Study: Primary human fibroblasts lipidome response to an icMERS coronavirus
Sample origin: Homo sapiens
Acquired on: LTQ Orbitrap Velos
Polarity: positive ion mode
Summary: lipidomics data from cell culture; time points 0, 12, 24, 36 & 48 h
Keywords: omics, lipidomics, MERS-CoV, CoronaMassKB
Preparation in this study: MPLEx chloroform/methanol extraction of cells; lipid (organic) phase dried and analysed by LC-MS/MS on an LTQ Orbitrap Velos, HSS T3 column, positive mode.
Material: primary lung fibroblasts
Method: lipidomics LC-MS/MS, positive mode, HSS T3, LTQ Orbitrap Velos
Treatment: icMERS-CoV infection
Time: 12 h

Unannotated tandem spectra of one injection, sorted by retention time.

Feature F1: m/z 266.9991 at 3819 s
m/z & Rel. Int. (%) \\
82.989 & 7 \\
95.114 & 5 \\
97.111 & 15 \\
111.058 & 25 \\
119.093 & 6 \\
123.134 & 12 \\
127.002 & 3 \\
163.132 & 9 \\
177.067 & 6 \\
185.027 & 8 \\
191.110 & 9 \\
193.016 & 8 \\
197.221 & 5 \\
203.222 & 28 \\
206.097 & 5 \\
207.156 & 4 \\
208.856 & 5 \\
211.270 & 8 \\
222.216 & 19 \\
223.160 & 4 \\
224.185 & 4 \\
249.248 & 100 \\

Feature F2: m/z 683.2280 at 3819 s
m/z & Rel. Int. (%) \\
264.163 & 10 \\
283.171 & 10 \\
297.322 & 27 \\
311.349 & 18 \\
339.378 & 16 \\
384.379 & 15 \\
437.445 & 13 \\
482.674 & 28 \\
537.680 & 21 \\
552.832 & 53 \\
559.764 & 18 \\
566.869 & 39 \\
570.804 & 14 \\
584.845 & 10 \\
605.931 & 11 \\
613.822 & 10 \\
625.724 & 17 \\
626.576 & 22 \\
637.839 & 10 \\
638.563 & 11 \\
664.862 & 42 \\
665.777 & 100 \\

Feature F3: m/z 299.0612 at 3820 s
m/z & Rel. Int. (%) \\
227.040 & 100 \\
229.035 & 92 \\
249.107 & 35 \\
251.891 & 43 \\
291.246 & 43 \\

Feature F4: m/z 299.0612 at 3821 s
m/z & Rel. Int. (%) \\
87.980 & 6 \\
109.142 & 10 \\
136.975 & 24 \\
146.931 & 12 \\
159.185 & 20 \\
170.212 & 18 \\
171.095 & 12 \\
199.902 & 6 \\
209.079 & 78 \\
210.073 & 25 \\
211.069 & 45 \\
212.181 & 10 \\
225.250 & 9 \\
227.110 & 11 \\
229.137 & 47 \\
239.219 & 9 \\
253.309 & 61 \\
257.199 & 15 \\
263.176 & 9 \\
271.317 & 9 \\
281.302 & 100 \\
282.302 & 28 \\

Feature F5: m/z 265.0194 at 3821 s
m/z & Rel. Int. (%) \\
222.977 & 17 \\
223.978 & 7 \\
265.020 & 100 \\

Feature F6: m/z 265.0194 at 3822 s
m/z & Rel. Int. (%) \\
107.104 & 5 \\
119.099 & 6 \\
121.018 & 5 \\
123.071 & 15 \\
132.063 & 25 \\
133.123 & 21 \\
148.974 & 8 \\
152.834 & 7 \\
175.188 & 7 \\
178.203 & 10 \\
201.160 & 4 \\
205.126 & 8 \\
206.026 & 5 \\
207.032 & 7 \\
211.109 & 5 \\
219.271 & 9 \\
222.024 & 5 \\
223.217 & 8 \\
237.188 & 7 \\
246.238 & 10 \\
247.201 & 100 \\
248.272 & 11 \\

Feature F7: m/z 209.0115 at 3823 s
m/z & Rel. Int. (%) \\
100.112 & 100 \\
182.191 & 80 \\
191.143 & 39 \\
209.011 & 70 \\

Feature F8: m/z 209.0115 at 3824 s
m/z & Rel. Int. (%) \\
123.028 & 4 \\
134.016 & 3 \\
135.130 & 12 \\
139.084 & 13 \\
149.106 & 11 \\
152.188 & 4 \\
153.105 & 4 \\
165.049 & 10 \\
167.034 & 24 \\
167.972 & 34 \\
173.162 & 14 \\
179.106 & 7 \\
181.098 & 11 \\
182.190 & 4 \\
186.022 & 11 \\
191.202 & 100 \\
192.086 & 7 \\
193.006 & 7 \\

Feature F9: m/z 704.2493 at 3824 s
m/z & Rel. Int. (%) \\
125.000 & 7 \\
149.045 & 20 \\
151.041 & 13 \\
184.073 & 100 \\
221.085 & 13 \\
222.085 & 9 \\
223.081 & 18 \\
224.080 & 8 \\
225.043 & 12 \\
225.078 & 4 \\
226.043 & 8 \\
227.039 & 18 \\
228.039 & 6 \\
229.033 & 4 \\
239.094 & 5 \\
241.092 & 7 \\
283.048 & 7 \\
284.045 & 3 \\
285.047 & 4 \\
301.059 & 8 \\
302.059 & 4 \\
303.058 & 4 \\

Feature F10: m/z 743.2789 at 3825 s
m/z & Rel. Int. (%) \\
184.128 & 3 \\
275.272 & 3 \\
461.385 & 4 \\
473.452 & 16 \\
475.139 & 3 \\
479.340 & 7 \\
489.404 & 5 \\
491.383 & 15 \\
507.423 & 6 \\
534.734 & 3 \\
537.682 & 6 \\
602.532 & 8 \\
613.910 & 3 \\
683.664 & 100 \\
684.600 & 52 \\
685.787 & 4 \\
706.854 & 3 \\
708.153 & 8 \\
713.537 & 8 \\
724.857 & 15 \\
725.888 & 38 \\
731.814 & 4 \\

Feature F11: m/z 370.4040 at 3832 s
m/z & Rel. Int. (%) \\
129.037 & 3 \\
147.087 & 3 \\
149.184 & 2 \\
241.268 & 2 \\
259.233 & 10 \\
268.337 & 5 \\
282.994 & 10 \\
353.428 & 100 \\
354.958 & 14 \\

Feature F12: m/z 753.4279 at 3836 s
m/z & Rel. Int. (%) \\
339.997 & 23 \\
361.402 & 38 \\
378.780 & 7 \\
379.408 & 100 \\
736.306 & 26 \\

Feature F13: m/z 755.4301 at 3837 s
m/z & Rel. Int. (%) \\
251.300 & 2 \\
265.265 & 3 \\
340.036 & 27 \\
341.041 & 13 \\
342.000 & 21 \\
361.366 & 42 \\
363.387 & 32 \\
378.191 & 5 \\
379.383 & 100 \\
380.408 & 58 \\
381.422 & 71 \\
571.633 & 2 \\
614.674 & 2 \\
695.707 & 17 \\
696.607 & 5 \\
711.530 & 6 \\
712.544 & 3 \\
735.708 & 4 \\
736.676 & 8 \\
737.667 & 26 \\
738.471 & 40 \\

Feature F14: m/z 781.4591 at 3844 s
m/z & Rel. Int. (%) \\
184.033 & 9 \\
361.314 & 7 \\
389.354 & 14 \\
390.368 & 10 \\
392.278 & 67 \\
393.337 & 41 \\
420.402 & 17 \\
421.422 & 9 \\
522.218 & 5 \\
597.711 & 12 \\
598.638 & 8 \\
640.643 & 12 \\
656.800 & 14 \\
657.664 & 9 \\
721.567 & 100 \\
722.603 & 64 \\
737.662 & 47 \\
738.690 & 31 \\
746.711 & 17 \\
762.979 & 17 \\
763.720 & 24 \\
764.732 & 6 \\

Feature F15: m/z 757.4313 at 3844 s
m/z & Rel. Int. (%) \\
146.982 & 54 \\
184.073 & 100 \\
227.211 & 27 \\
235.763 & 24 \\
286.764 & 23 \\
313.005 & 22 \\
371.218 & 24 \\
434.988 & 26 \\
504.070 & 31 \\
508.029 & 22 \\
573.482 & 42 \\
579.318 & 26 \\
698.135 & 23 \\
718.139 & 26 \\

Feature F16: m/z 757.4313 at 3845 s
m/z & Rel. Int. (%) \\
184.193 & 7 \\
342.122 & 6 \\
349.421 & 3 \\
362.410 & 7 \\
379.729 & 8 \\
392.338 & 7 \\
505.246 & 3 \\
573.615 & 5 \\
574.783 & 4 \\
585.712 & 4 \\
603.881 & 4 \\
615.729 & 6 \\
616.662 & 3 \\
625.812 & 6 \\
641.021 & 3 \\
641.779 & 3 \\
695.011 & 4 \\
697.647 & 100 \\
698.623 & 18 \\
738.815 & 15 \\
739.732 & 19 \\
740.612 & 18 \\

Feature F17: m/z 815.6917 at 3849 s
m/z & Rel. Int. (%) \\
183.995 & 100 \\
184.976 & 16 \\
185.973 & 5 \\
674.717 & 2 \\
797.771 & 23 \\

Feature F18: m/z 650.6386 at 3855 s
m/z & Rel. Int. (%) \\
266.284 & 17 \\
284.295 & 34 \\
302.305 & 8 \\
366.373 & 3 \\
614.623 & 7 \\
632.634 & 100 \\
650.643 & 2 \\

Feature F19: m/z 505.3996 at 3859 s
m/z & Rel. Int. (%) \\
123.163 & 5 \\
141.125 & 4 \\
151.165 & 9 \\
153.199 & 6 \\
165.142 & 4 \\
207.202 & 6 \\
235.280 & 7 \\
365.404 & 6 \\
407.432 & 6 \\
421.352 & 4 \\
435.855 & 4 \\
441.658 & 5 \\
459.658 & 9 \\
469.561 & 13 \\
473.845 & 4 \\
475.851 & 4 \\
477.574 & 5 \\
486.783 & 15 \\
487.663 & 100 \\
488.748 & 17 \\
496.808 & 12 \\
497.508 & 12 \\

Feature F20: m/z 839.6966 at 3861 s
m/z & Rel. Int. (%) \\
183.994 & 100 \\
654.695 & 3 \\
656.782 & 3 \\
659.965 & 3 \\
698.732 & 3 \\
754.596 & 3 \\
762.589 & 17 \\
774.710 & 3 \\
779.690 & 6 \\
780.694 & 40 \\
781.528 & 3 \\
792.059 & 3 \\
792.671 & 26 \\
821.767 & 29 \\
822.711 & 2 \\
830.744 & 2 \\

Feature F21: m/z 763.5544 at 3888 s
m/z & Rel. Int. (%) \\
184.033 & 100 \\
185.047 & 41 \\
186.129 & 13 \\
378.375 & 3 \\
465.514 & 4 \\
481.373 & 3 \\
563.848 & 3 \\
579.653 & 23 \\
617.991 & 3 \\
623.609 & 12 \\
640.860 & 14 \\
701.947 & 4 \\
704.654 & 7 \\
705.669 & 7 \\
719.776 & 13 \\
728.855 & 4 \\
729.914 & 5 \\
734.834 & 3 \\
745.857 & 6 \\
746.766 & 21 \\
747.861 & 12 \\
748.835 & 4 \\

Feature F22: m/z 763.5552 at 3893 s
m/z & Rel. Int. (%) \\
184.030 & 100 \\
185.031 & 15 \\
578.736 & 4 \\
638.750 & 2 \\
703.465 & 4 \\
745.872 & 5 \\

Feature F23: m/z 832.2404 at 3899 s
m/z & Rel. Int. (%) \\
147.066 & 6 \\
149.045 & 33 \\
167.055 & 5 \\
184.073 & 3 \\
207.032 & 4 \\
221.084 & 46 \\
225.043 & 18 \\
239.095 & 16 \\
266.999 & 7 \\
281.051 & 41 \\
285.010 & 22 \\
295.102 & 3 \\
299.062 & 37 \\
326.966 & 5 \\
341.018 & 22 \\
344.977 & 9 \\
355.070 & 100 \\
359.029 & 23 \\
400.985 & 11 \\
415.037 & 24 \\
418.996 & 4 \\
429.089 & 6 \\

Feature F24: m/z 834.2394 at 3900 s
m/z & Rel. Int. (%) \\
149.045 & 58 \\
221.084 & 63 \\
222.085 & 12 \\
223.080 & 14 \\
225.043 & 26 \\
239.095 & 21 \\
281.051 & 54 \\
282.051 & 18 \\
283.048 & 21 \\
285.010 & 28 \\
299.062 & 46 \\
300.062 & 14 \\
301.059 & 17 \\
341.017 & 19 \\
343.015 & 13 \\
355.070 & 100 \\
356.070 & 48 \\
357.067 & 65 \\
359.028 & 20 \\
361.027 & 12 \\
415.037 & 18 \\
417.035 & 23 \\

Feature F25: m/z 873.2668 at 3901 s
m/z & Rel. Int. (%) \\
184.028 & 50 \\
438.915 & 6 \\
478.468 & 5 \\
490.499 & 14 \\
492.557 & 8 \\
493.460 & 5 \\
504.479 & 8 \\
506.321 & 5 \\
599.750 & 7 \\
600.806 & 5 \\
628.659 & 5 \\
687.886 & 45 \\
689.776 & 7 \\
745.027 & 5 \\
812.711 & 17 \\
813.667 & 100 \\
814.717 & 62 \\
826.722 & 5 \\
836.962 & 12 \\
854.876 & 15 \\
855.960 & 30 \\
856.734 & 5 \\

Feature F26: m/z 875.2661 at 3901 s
m/z & Rel. Int. (%) \\
184.027 & 39 \\
185.036 & 11 \\
464.528 & 9 \\
601.741 & 8 \\
637.415 & 24 \\
639.689 & 16 \\
689.677 & 20 \\
690.881 & 22 \\
705.275 & 11 \\
733.772 & 93 \\
734.713 & 69 \\
745.097 & 6 \\
756.708 & 6 \\
814.113 & 7 \\
815.807 & 28 \\
816.675 & 30 \\
826.595 & 9 \\
831.646 & 100 \\
832.735 & 35 \\
845.442 & 10 \\
858.111 & 11 \\
858.930 & 6 \\

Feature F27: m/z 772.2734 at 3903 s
m/z & Rel. Int. (%) \\
147.066 & 8 \\
149.045 & 48 \\
167.056 & 8 \\
184.074 & 7 \\
207.033 & 12 \\
209.012 & 4 \\
221.085 & 100 \\
225.043 & 65 \\
239.095 & 40 \\
281.051 & 35 \\
285.010 & 2 \\
295.103 & 27 \\
299.062 & 33 \\
313.114 & 3 \\
355.070 & 12 \\
369.122 & 12 \\

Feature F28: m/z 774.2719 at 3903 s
m/z & Rel. Int. (%) \\
147.066 & 10 \\
149.045 & 58 \\
167.055 & 10 \\
184.073 & 26 \\
207.032 & 11 \\
221.084 & 100 \\
222.085 & 25 \\
223.081 & 25 \\
225.043 & 63 \\
226.043 & 17 \\
227.039 & 16 \\
239.095 & 36 \\
240.096 & 10 \\
241.092 & 10 \\
281.051 & 27 \\
283.048 & 13 \\
295.103 & 21 \\
296.104 & 10 \\
297.100 & 10 \\
299.062 & 28 \\
300.062 & 10 \\
301.059 & 13 \\

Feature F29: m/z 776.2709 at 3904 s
m/z & Rel. Int. (%) \\
149.045 & 68 \\
150.044 & 13 \\
151.042 & 25 \\
184.073 & 72 \\
221.085 & 100 \\
222.085 & 42 \\
223.081 & 61 \\
225.043 & 67 \\
226.043 & 27 \\
227.039 & 41 \\
239.095 & 35 \\
240.096 & 19 \\
241.092 & 23 \\
281.051 & 21 \\
282.052 & 16 \\
283.048 & 25 \\
295.103 & 17 \\
297.100 & 20 \\
299.062 & 20 \\
300.062 & 14 \\
301.059 & 25 \\
652.601 & 16 \\

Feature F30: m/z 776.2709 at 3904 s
m/z & Rel. Int. (%) \\
184.024 & 12 \\
208.922 & 16 \\
221.042 & 72 \\
222.052 & 40 \\
223.035 & 51 \\
224.028 & 12 \\
224.992 & 23 \\
226.989 & 12 \\
280.983 & 15 \\
283.027 & 17 \\
295.048 & 45 \\
296.094 & 30 \\
297.078 & 59 \\
298.086 & 22 \\
299.065 & 21 \\
369.134 & 38 \\
370.137 & 45 \\
371.150 & 100 \\
372.136 & 40 \\
373.130 & 28 \\
652.775 & 36 \\
759.213 & 46 \\

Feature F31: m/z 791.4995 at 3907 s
m/z & Rel. Int. (%) \\
183.999 & 100 \\
184.976 & 20 \\
185.998 & 7 \\
321.968 & 9 \\
417.478 & 27 \\
605.646 & 5 \\
606.650 & 36 \\
649.731 & 3 \\
650.734 & 3 \\
666.720 & 8 \\
667.811 & 4 \\
731.768 & 4 \\
761.590 & 4 \\
772.880 & 8 \\
773.782 & 8 \\
774.627 & 4 \\

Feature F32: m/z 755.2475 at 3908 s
m/z & Rel. Int. (%) \\
98.918 & 19 \\
146.982 & 100 \\
181.107 & 18 \\
184.074 & 61 \\
233.254 & 19 \\
346.852 & 21 \\
359.377 & 18 \\
377.948 & 17 \\
525.248 & 20 \\
549.486 & 27 \\
571.469 & 54 \\
572.469 & 36 \\
619.113 & 19 \\
742.963 & 18 \\

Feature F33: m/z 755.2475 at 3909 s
m/z & Rel. Int. (%) \\
363.290 & 6 \\
392.137 & 10 \\
393.339 & 6 \\
497.695 & 6 \\
498.714 & 4 \\
571.550 & 16 \\
572.607 & 10 \\
607.687 & 8 \\
614.723 & 11 \\
623.738 & 7 \\
630.696 & 11 \\
631.665 & 4 \\
657.859 & 7 \\
694.412 & 5 \\
695.634 & 100 \\
696.650 & 42 \\
697.743 & 6 \\
698.618 & 7 \\
699.618 & 8 \\
736.989 & 10 \\
737.911 & 18 \\
738.855 & 6 \\

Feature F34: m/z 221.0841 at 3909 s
m/z & Rel. Int. (%) \\
67.017 & 6 \\
73.058 & 100 \\
91.119 & 6 \\
150.969 & 3 \\
160.950 & 6 \\
164.180 & 6 \\
175.102 & 25 \\
179.066 & 6 \\
193.002 & 5 \\
203.175 & 73 \\
207.050 & 9 \\
209.054 & 16 \\

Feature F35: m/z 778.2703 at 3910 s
m/z & Rel. Int. (%) \\
149.045 & 55 \\
150.044 & 19 \\
151.041 & 41 \\
184.073 & 92 \\
221.084 & 61 \\
222.085 & 47 \\
223.081 & 100 \\
224.082 & 32 \\
225.043 & 58 \\
226.042 & 23 \\
227.039 & 60 \\
229.036 & 18 \\
239.095 & 34 \\
240.094 & 18 \\
241.091 & 32 \\
283.048 & 30 \\
284.050 & 18 \\
297.100 & 20 \\
301.058 & 30 \\
302.057 & 17 \\
653.603 & 64 \\
654.610 & 30 \\

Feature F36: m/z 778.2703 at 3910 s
m/z & Rel. Int. (%) \\
208.991 & 22 \\
221.067 & 53 \\
222.083 & 49 \\
223.096 & 87 \\
224.106 & 42 \\
225.059 & 58 \\
227.038 & 24 \\
283.064 & 28 \\
295.123 & 32 \\
296.151 & 36 \\
297.128 & 79 \\
298.101 & 48 \\
299.125 & 51 \\
370.184 & 27 \\
371.184 & 89 \\
372.181 & 77 \\
373.201 & 100 \\
374.237 & 28 \\
653.769 & 94 \\
654.787 & 50 \\
760.821 & 30 \\
761.421 & 55 \\

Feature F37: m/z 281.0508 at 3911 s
m/z & Rel. Int. (%) \\
83.054 & 4 \\
141.102 & 3 \\
147.094 & 3 \\
149.155 & 7 \\
161.045 & 2 \\
169.015 & 6 \\
181.192 & 2 \\
189.205 & 3 \\
193.168 & 3 \\
197.086 & 6 \\
199.171 & 4 \\
203.141 & 15 \\
207.128 & 10 \\
209.244 & 4 \\
217.109 & 4 \\
219.113 & 3 \\
235.298 & 31 \\
246.211 & 5 \\
253.221 & 7 \\
263.214 & 100 \\
264.277 & 17 \\
268.827 & 4 \\

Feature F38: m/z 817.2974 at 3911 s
m/z & Rel. Int. (%) \\
183.978 & 100 \\
185.081 & 17 \\
186.042 & 11 \\
506.504 & 2 \\
561.621 & 2 \\
757.641 & 11 \\
758.702 & 13 \\
773.683 & 2 \\
786.800 & 2 \\
798.868 & 27 \\
799.849 & 3 \\
800.691 & 2 \\

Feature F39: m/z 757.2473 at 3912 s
m/z & Rel. Int. (%) \\
184.074 & 16 \\
366.354 & 4 \\
393.445 & 3 \\
398.222 & 3 \\
433.088 & 3 \\
530.749 & 3 \\
551.638 & 5 \\
573.740 & 15 \\
574.496 & 4 \\
585.621 & 3 \\
615.746 & 3 \\
672.992 & 5 \\
696.983 & 5 \\
697.688 & 100 \\
698.708 & 29 \\
714.686 & 4 \\
721.355 & 5 \\
722.028 & 4 \\
726.861 & 6 \\
738.753 & 13 \\
739.908 & 37 \\
740.858 & 4 \\

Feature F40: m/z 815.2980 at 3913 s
m/z & Rel. Int. (%) \\
184.027 & 100 \\
185.040 & 17 \\
186.068 & 2 \\
796.846 & 18 \\
797.842 & 11 \\

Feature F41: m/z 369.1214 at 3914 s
m/z & Rel. Int. (%) \\
147.066 & 18 \\
149.045 & 100 \\
167.055 & 18 \\
225.043 & 5 \\
281.051 & 54 \\
299.062 & 47 \\
369.123 & 4 \\

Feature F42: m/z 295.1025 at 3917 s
m/z & Rel. Int. (%) \\
207.000 & 94 \\
208.941 & 33 \\
211.033 & 2 \\
224.969 & 100 \\
226.948 & 10 \\
277.267 & 7 \\
278.212 & 3 \\

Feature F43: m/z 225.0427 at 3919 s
m/z & Rel. Int. (%) \\
57.001 & 5 \\
110.133 & 3 \\
111.103 & 9 \\
115.020 & 3 \\
135.064 & 5 \\
137.125 & 9 \\
139.030 & 3 \\
165.199 & 12 \\
167.016 & 12 \\
179.195 & 22 \\
181.230 & 2 \\
184.026 & 38 \\
197.188 & 13 \\
207.145 & 100 \\
208.058 & 9 \\
209.047 & 44 \\
211.053 & 6 \\

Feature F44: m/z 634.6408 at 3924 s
m/z & Rel. Int. (%) \\
252.269 & 12 \\
253.272 & 13 \\
254.276 & 4 \\
264.269 & 79 \\
265.272 & 100 \\
266.275 & 32 \\
282.279 & 19 \\
283.283 & 23 \\
284.286 & 7 \\
369.392 & 4 \\
615.628 & 2 \\
616.631 & 3 \\

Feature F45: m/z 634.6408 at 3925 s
m/z & Rel. Int. (%) \\
253.312 & 2 \\
264.301 & 56 \\
265.283 & 68 \\
266.274 & 20 \\
282.294 & 9 \\
283.310 & 10 \\
284.282 & 2 \\
370.457 & 3 \\
603.778 & 10 \\
604.774 & 17 \\
614.875 & 3 \\
615.850 & 52 \\
616.760 & 100 \\

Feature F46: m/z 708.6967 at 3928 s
m/z & Rel. Int. (%) \\
184.072 & 9 \\
407.483 & 5 \\
409.436 & 39 \\
411.484 & 14 \\
435.513 & 8 \\
522.663 & 3 \\
563.619 & 9 \\
575.661 & 12 \\
582.516 & 4 \\
603.774 & 34 \\
632.760 & 78 \\
633.549 & 4 \\
645.651 & 5 \\
650.785 & 78 \\
651.667 & 7 \\
652.819 & 12 \\
663.542 & 100 \\
672.757 & 6 \\
673.808 & 10 \\
678.771 & 4 \\
690.715 & 36 \\
691.833 & 23 \\

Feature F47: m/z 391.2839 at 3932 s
m/z & Rel. Int. (%) \\
113.075 & 27 \\
148.990 & 100 \\
166.967 & 24 \\
261.159 & 14 \\
279.144 & 87 \\
373.452 & 3 \\

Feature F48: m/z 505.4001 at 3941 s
m/z & Rel. Int. (%) \\
109.088 & 8 \\
123.068 & 11 \\
137.090 & 10 \\
139.151 & 7 \\
151.200 & 16 \\
165.181 & 12 \\
179.096 & 6 \\
193.160 & 9 \\
277.348 & 5 \\
281.319 & 5 \\
323.390 & 8 \\
337.401 & 12 \\
389.663 & 5 \\
417.402 & 7 \\
421.662 & 15 \\
431.477 & 5 \\
445.306 & 7 \\
446.276 & 6 \\
469.521 & 5 \\
487.573 & 100 \\
488.505 & 22 \\
497.291 & 5 \\

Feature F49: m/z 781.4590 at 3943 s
m/z & Rel. Int. (%) \\
340.048 & 19 \\
389.482 & 47 \\
406.264 & 3 \\
407.453 & 100 \\
763.794 & 5 \\
764.504 & 16 \\

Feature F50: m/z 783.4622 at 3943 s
m/z & Rel. Int. (%) \\
114.068 & 6 \\
117.963 & 6 \\
146.982 & 72 \\
184.073 & 100 \\
185.075 & 6 \\
208.935 & 6 \\
225.138 & 6 \\
287.815 & 5 \\
340.006 & 8 \\
377.401 & 6 \\
399.079 & 5 \\
490.540 & 6 \\
577.518 & 16 \\
578.519 & 14 \\
599.499 & 44 \\
600.504 & 25 \\
651.285 & 6 \\
654.253 & 5 \\
682.798 & 7 \\
723.490 & 29 \\
724.497 & 13 \\

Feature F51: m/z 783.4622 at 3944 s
m/z & Rel. Int. (%) \\
181.146 & 2 \\
184.018 & 15 \\
251.280 & 2 \\
295.295 & 2 \\
306.317 & 2 \\
340.010 & 20 \\
341.079 & 8 \\
342.007 & 11 \\
389.466 & 42 \\
390.470 & 37 \\
407.438 & 93 \\
408.445 & 80 \\
599.662 & 21 \\
600.606 & 11 \\
723.581 & 100 \\
724.618 & 48 \\
739.751 & 3 \\
764.257 & 4 \\
765.420 & 25 \\
766.447 & 35 \\

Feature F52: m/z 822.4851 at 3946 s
m/z & Rel. Int. (%) \\
183.977 & 100 \\
462.428 & 3 \\
518.563 & 2 \\
521.560 & 2 \\
523.631 & 2 \\
551.550 & 2 \\
554.560 & 5 \\
639.846 & 6 \\
642.607 & 15 \\
660.863 & 3 \\
681.700 & 8 \\
724.533 & 3 \\
762.743 & 19 \\
763.678 & 50 \\
764.775 & 2 \\
804.770 & 14 \\
805.959 & 2 \\
813.162 & 3 \\

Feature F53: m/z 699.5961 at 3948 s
m/z & Rel. Int. (%) \\
221.039 & 3 \\
269.275 & 3 \\
295.113 & 4 \\
296.123 & 3 \\
357.353 & 44 \\
369.101 & 3 \\
370.248 & 3 \\
375.256 & 15 \\
429.330 & 100 \\
681.600 & 43 \\
682.501 & 3 \\

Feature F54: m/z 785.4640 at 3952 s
m/z & Rel. Int. (%) \\
184.028 & 68 \\
307.372 & 3 \\
342.133 & 3 \\
343.032 & 3 \\
389.475 & 3 \\
390.397 & 9 \\
391.441 & 7 \\
392.410 & 3 \\
393.439 & 5 \\
407.687 & 5 \\
579.717 & 3 \\
601.745 & 17 \\
602.714 & 6 \\
661.641 & 4 \\
669.864 & 4 \\
724.898 & 16 \\
725.670 & 100 \\
726.735 & 29 \\
727.537 & 4 \\
766.993 & 11 \\
767.936 & 18 \\
768.898 & 5 \\

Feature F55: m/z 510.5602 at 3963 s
m/z & Rel. Int. (%) \\
198.199 & 3 \\
296.366 & 34 \\
352.437 & 5 \\
492.670 & 100 \\

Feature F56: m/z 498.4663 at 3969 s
m/z & Rel. Int. (%) \\
240.269 & 1 \\
241.272 & 1 \\
268.300 & 2 \\
269.303 & 2 \\
296.331 & 1 \\
297.335 & 1 \\
479.539 & 2 \\
498.466 & 100 \\

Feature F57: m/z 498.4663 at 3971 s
m/z & Rel. Int. (%) \\
268.316 & 32 \\
298.372 & 7 \\
439.008 & 9 \\
440.339 & 15 \\
481.524 & 100 \\
489.175 & 12 \\

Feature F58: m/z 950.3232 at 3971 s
m/z & Rel. Int. (%) \\
92.010 & 3 \\
146.981 & 5 \\
149.045 & 15 \\
177.075 & 3 \\
184.073 & 44 \\
185.076 & 3 \\
207.032 & 13 \\
209.011 & 7 \\
221.084 & 37 \\
223.064 & 73 \\
225.043 & 63 \\
227.022 & 4 \\
239.095 & 9 \\
251.095 & 100 \\
281.051 & 19 \\
295.100 & 3 \\
299.061 & 13 \\
305.977 & 3 \\
355.070 & 7 \\
359.030 & 3 \\
889.346 & 2 \\
903.008 & 3 \\

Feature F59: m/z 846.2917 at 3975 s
m/z & Rel. Int. (%) \\
147.066 & 8 \\
149.045 & 46 \\
167.056 & 8 \\
207.033 & 13 \\
209.012 & 5 \\
221.085 & 100 \\
225.043 & 70 \\
227.022 & 2 \\
239.095 & 39 \\
281.051 & 35 \\
285.010 & 3 \\
295.103 & 26 \\
299.062 & 31 \\
313.114 & 3 \\
341.018 & 2 \\
355.070 & 12 \\
359.029 & 3 \\
369.122 & 10 \\

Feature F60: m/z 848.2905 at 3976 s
m/z & Rel. Int. (%) \\
147.065 & 8 \\
149.045 & 56 \\
167.056 & 10 \\
207.033 & 14 \\
221.084 & 100 \\
222.085 & 24 \\
223.081 & 21 \\
225.043 & 67 \\
226.043 & 16 \\
227.039 & 17 \\
239.095 & 41 \\
240.095 & 11 \\
241.091 & 10 \\
281.051 & 29 \\
282.052 & 12 \\
283.048 & 11 \\
295.103 & 19 \\
296.104 & 8 \\
297.101 & 9 \\
299.062 & 27 \\
300.062 & 11 \\
301.059 & 10 \\

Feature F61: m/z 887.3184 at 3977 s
m/z & Rel. Int. (%) \\
183.994 & 13 \\
506.500 & 12 \\
563.585 & 10 \\
578.714 & 11 \\
602.331 & 26 \\
610.365 & 9 \\
630.161 & 10 \\
663.638 & 10 \\
674.725 & 12 \\
703.641 & 23 \\
714.769 & 10 \\
746.815 & 13 \\
770.439 & 17 \\
786.224 & 9 \\
799.784 & 12 \\
824.800 & 9 \\
826.777 & 50 \\
827.748 & 64 \\
828.744 & 52 \\
844.223 & 14 \\
868.892 & 100 \\
869.764 & 85 \\

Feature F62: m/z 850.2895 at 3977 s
m/z & Rel. Int. (%) \\
149.045 & 69 \\
150.044 & 12 \\
151.041 & 23 \\
184.073 & 53 \\
207.032 & 16 \\
221.084 & 100 \\
222.085 & 44 \\
223.081 & 53 \\
225.043 & 71 \\
226.043 & 33 \\
227.039 & 41 \\
239.095 & 42 \\
240.096 & 16 \\
241.092 & 20 \\
281.051 & 23 \\
282.052 & 14 \\
283.048 & 26 \\
295.102 & 17 \\
297.100 & 19 \\
299.062 & 21 \\
300.062 & 15 \\
301.059 & 24 \\

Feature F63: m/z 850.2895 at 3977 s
m/z & Rel. Int. (%) \\
207.032 & 19 \\
208.983 & 19 \\
221.077 & 80 \\
222.077 & 41 \\
223.050 & 62 \\
225.030 & 29 \\
281.088 & 21 \\
282.146 & 19 \\
283.076 & 27 \\
295.122 & 62 \\
296.113 & 48 \\
297.100 & 76 \\
298.113 & 19 \\
299.155 & 23 \\
369.181 & 50 \\
370.200 & 53 \\
371.150 & 100 \\
372.176 & 38 \\
373.150 & 29 \\
790.740 & 31 \\
791.839 & 16 \\
833.167 & 44 \\
